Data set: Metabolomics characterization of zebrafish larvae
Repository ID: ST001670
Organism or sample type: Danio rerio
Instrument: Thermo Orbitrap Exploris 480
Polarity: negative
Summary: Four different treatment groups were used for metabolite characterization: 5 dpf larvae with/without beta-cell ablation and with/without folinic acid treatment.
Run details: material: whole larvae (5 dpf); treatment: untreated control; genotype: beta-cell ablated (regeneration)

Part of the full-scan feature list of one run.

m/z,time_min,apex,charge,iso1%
328.168,1.90,7.3e5,1,11
157.901,1.92,1.3e6,-,-
327.164,1.94,4.8e6,-,-
408.221,1.94,3.3e6,1,25
362.237,1.94,2.8e6,1,17
360.221,1.94,2.1e6,1,21
369.980,1.94,1.5e6,-,-
412.253,1.94,1.3e6,1,27
85.004,1.94,8.3e5,-,-
388.253,1.94,7.5e5,1,24
509.331,1.95,9.7e6,1,33
313.148,1.95,6.6e6,1,19
334.206,1.95,5.0e6,1,18
332.190,1.95,4.3e6,1,19
354.174,1.95,4.0e6,1,21
348.221,1.95,2.4e6,1,19
346.206,1.95,1.4e6,1,17
323.150,1.95,1.2e6,1,21
358.206,1.95,1.1e6,1,19
418.300,1.95,8.4e5,1,28
320.190,1.96,5.5e6,1,17
318.175,1.96,5.0e6,1,17
330.174,1.96,2.4e6,1,18
344.190,1.96,1.1e6,1,18
865.502,1.96,8.4e5,1,57
299.132,1.97,5.1e6,1,18
328.158,1.97,1.8e6,1,23
279.160,1.97,8.6e5,1,16
306.175,2.00,6.2e6,1,15
304.159,2.00,2.3e6,1,16
330.138,2.00,2.1e6,1,18
244.029,2.01,5.8e6,1,9
126.905,2.01,2.9e6,-,-
112.986,2.01,2.6e6,1,2
226.830,2.01,2.0e6,-,-
380.714,2.01,9.5e5,-,-
213.012,2.02,6.9e5,2,21
292.159,2.03,4.6e6,1,12
93.009,2.03,2.0e6,-,-
285.117,2.03,1.6e6,1,17
515.305,2.03,1.5e6,1,28
290.143,2.03,1.3e6,1,17
316.739,2.04,7.0e5,-,-
400.180,2.06,8.2e6,1,20
276.127,2.06,3.2e6,1,12
207.012,2.06,1.0e6,1,11
447.134,2.07,1.1e6,1,22
250.014,2.08,2.8e7,1,6
215.013,2.08,7.7e6,1,7
93.009,2.08,1.7e6,-,-
246.985,2.08,1.5e6,1,9
112.986,2.08,1.1e6,-,-
341.143,2.08,8.4e5,1,18
85.004,2.09,1.0e6,-,-
278.143,2.10,4.7e6,1,14
274.112,2.10,3.8e6,1,14
357.101,2.10,9.8e5,1,18
239.129,2.11,1.2e6,1,16
231.549,2.11,7.1e5,2,31
116.929,2.11,6.9e5,-,-
327.233,2.12,1.4e7,1,25
264.127,2.12,3.1e6,1,10
301.217,2.12,2.3e6,1,22
262.112,2.12,1.8e6,1,15
254.982,2.12,9.8e5,1,9
199.007,2.12,9.3e5,1,9
85.004,2.14,8.6e5,-,-
320.154,2.14,7.3e5,1,19
171.012,2.14,6.8e5,-,-
103.040,2.15,3.4e6,-,-
250.112,2.15,2.7e6,1,11
327.127,2.17,2.4e6,1,15
277.181,2.17,1.4e6,1,19
249.150,2.18,1.2e6,1,20
172.007,2.20,1.9e7,1,7
269.212,2.20,3.8e6,1,16
605.406,2.20,2.6e6,1,41
309.171,2.20,1.8e6,1,19
297.244,2.20,1.7e6,1,21
93.009,2.20,1.5e6,-,-
318.138,2.20,1.1e6,1,18
301.121,2.20,7.6e5,1,14
293.176,2.21,2.1e7,1,18
248.096,2.21,3.4e6,1,13
279.233,2.21,2.1e6,1,19
236.105,2.21,2.1e6,1,14
227.202,2.21,1.7e6,1,15
221.155,2.21,1.1e6,1,16
299.259,2.21,8.3e5,1,21
199.170,2.21,7.8e5,1,13
253.123,2.21,6.7e5,1,24
329.047,2.22,2.9e6,1,16
153.473,2.22,9.3e5,2,10
334.169,2.22,8.7e5,1,21
85.004,2.22,7.6e5,-,-
372.053,2.22,6.9e5,-,-
134.895,2.23,1.4e6,-,-
103.040,2.24,2.3e6,-,-
255.197,2.24,1.5e6,1,14
294.138,2.24,1.1e6,1,12
